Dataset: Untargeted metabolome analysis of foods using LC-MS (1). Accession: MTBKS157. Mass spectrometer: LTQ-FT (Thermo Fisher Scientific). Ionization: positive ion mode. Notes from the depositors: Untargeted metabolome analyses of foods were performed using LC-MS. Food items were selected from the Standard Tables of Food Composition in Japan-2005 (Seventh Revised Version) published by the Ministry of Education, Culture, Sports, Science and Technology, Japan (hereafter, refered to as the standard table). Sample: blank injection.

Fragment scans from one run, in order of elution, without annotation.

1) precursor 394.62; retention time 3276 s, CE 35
m/z,intensité
377.44,100
376.33,87
187.03,85
168.01,81
265.43,42
359.17,33
181.17,32
357.12,32
283.01,29
206.40,22
298.59,18

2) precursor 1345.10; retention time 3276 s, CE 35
m/z,intensité
448.73,100
1336.59,95
521.71,42
1312.07,21

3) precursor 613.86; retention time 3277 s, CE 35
m/z,intensité
507.20,100
311.37,74
468.26,57
596.44,20

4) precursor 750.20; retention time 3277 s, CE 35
m/z,intensité
730.50,100
742.10,33
649.17,12

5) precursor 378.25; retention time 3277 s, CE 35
m/z,intensité
288.80,100
361.19,78
332.66,73
348.99,40
318.10,35
253.97,26
127.23,22
342.91,10

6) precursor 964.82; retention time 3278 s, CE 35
m/z,intensité
936.70,100
626.46,21
811.59,13

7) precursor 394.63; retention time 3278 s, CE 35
m/z,intensité
377.21,100
259.08,88
353.12,57
209.89,50
376.28,48
281.28,40
354.03,25
293.31,24
307.13,17
335.31,15
358.34,14
236.14,12
209.22,9

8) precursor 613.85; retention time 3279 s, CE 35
m/z,intensité
422.06,100
324.02,62
339.07,49
325.00,21

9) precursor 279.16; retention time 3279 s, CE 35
m/z,intensité
204.81,100
269.43,22
233.46,20
135.08,20
118.68,17
221.29,10
223.14,9
201.02,8

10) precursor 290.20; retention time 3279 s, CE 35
m/z,intensité
272.98,100
255.02,35
272.30,27
227.05,15
245.02,11
212.97,7
249.15,6
259.22,4
185.09,4

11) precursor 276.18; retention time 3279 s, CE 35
m/z,intensité
258.88,100
241.08,22
152.86,16
171.80,14
244.33,12
230.66,10
231.83,6
144.49,4

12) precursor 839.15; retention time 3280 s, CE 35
m/z,intensité
653.79,100
435.01,83
710.63,67

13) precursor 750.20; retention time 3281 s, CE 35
m/z,intensité
649.06,100
714.70,64
195.46,41

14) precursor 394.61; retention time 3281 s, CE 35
m/z,intensité
376.73,100
307.16,48
377.48,26
306.17,21
217.15,13

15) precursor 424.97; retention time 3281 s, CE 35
m/z,intensité
406.70,100
278.24,79
389.16,67
407.59,64
147.10,19
271.29,18

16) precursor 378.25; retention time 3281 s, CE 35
m/z,intensité
361.10,100
289.34,24
333.44,21
360.13,16
363.37,16
145.15,14
134.72,13
184.72,12
243.05,12
343.16,10
368.93,10
170.75,9
233.09,8
216.27,8
212.50,8
329.51,8
336.97,8
320.01,8
317.31,7
277.21,6
205.31,6
328.64,5
286.95,5
146.93,5
191.20,3

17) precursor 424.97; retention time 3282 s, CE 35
m/z,intensité
405.07,100
220.97,85
407.25,51
139.32,47
356.97,46

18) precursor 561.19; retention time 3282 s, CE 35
m/z,intensité
332.65,100
503.12,97
408.59,67
498.38,66
542.95,51
497.34,36

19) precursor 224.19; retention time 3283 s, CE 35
m/z,intensité
182.99,100
207.01,45
193.29,11
200.62,10
175.26,6
178.19,5
180.08,4
165.65,3

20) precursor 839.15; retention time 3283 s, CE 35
m/z,intensité
636.42,100

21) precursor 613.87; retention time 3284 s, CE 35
m/z,intensité
470.12,100
542.76,79
595.02,54

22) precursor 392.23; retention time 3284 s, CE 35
m/z,intensité
138.91,100
279.16,83
260.49,79
167.97,73
311.10,71
149.20,62
259.29,59
356.23,43
323.06,37
150.04,34
279.87,23
167.05,15

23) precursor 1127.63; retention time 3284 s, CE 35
m/z,intensité
489.41,100

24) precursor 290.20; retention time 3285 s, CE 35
m/z,intensité
271.92,100
229.05,83
272.95,68
167.12,66
151.06,52
259.10,39
226.84,35
144.90,35
245.18,32
98.99,29
139.35,25
191.15,22

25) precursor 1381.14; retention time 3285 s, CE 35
m/z,intensité
583.40,100
1055.28,53
720.64,49
1069.26,34

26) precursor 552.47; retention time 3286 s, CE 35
m/z,intensité
525.03,100
534.05,90
395.35,56
393.35,45
552.43,36
445.25,31

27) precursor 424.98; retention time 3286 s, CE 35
m/z,intensité
277.37,100
327.03,71
349.37,53
351.28,50
417.14,44
355.23,43
368.15,39
271.01,37
249.26,34
364.92,26
407.42,26

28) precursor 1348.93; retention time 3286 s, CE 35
m/z,intensité
578.11,100

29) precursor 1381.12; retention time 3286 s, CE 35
m/z,intensité
941.87,100
1242.05,45

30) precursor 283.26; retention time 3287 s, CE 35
m/z,intensité
265.21,100
229.05,27
227.04,22
247.14,20
239.22,15
118.80,11
170.95,10
149.15,8
209.22,6
95.03,6
236.88,5
195.52,5
218.99,5
168.68,4
155.18,4
177.21,4
267.55,3
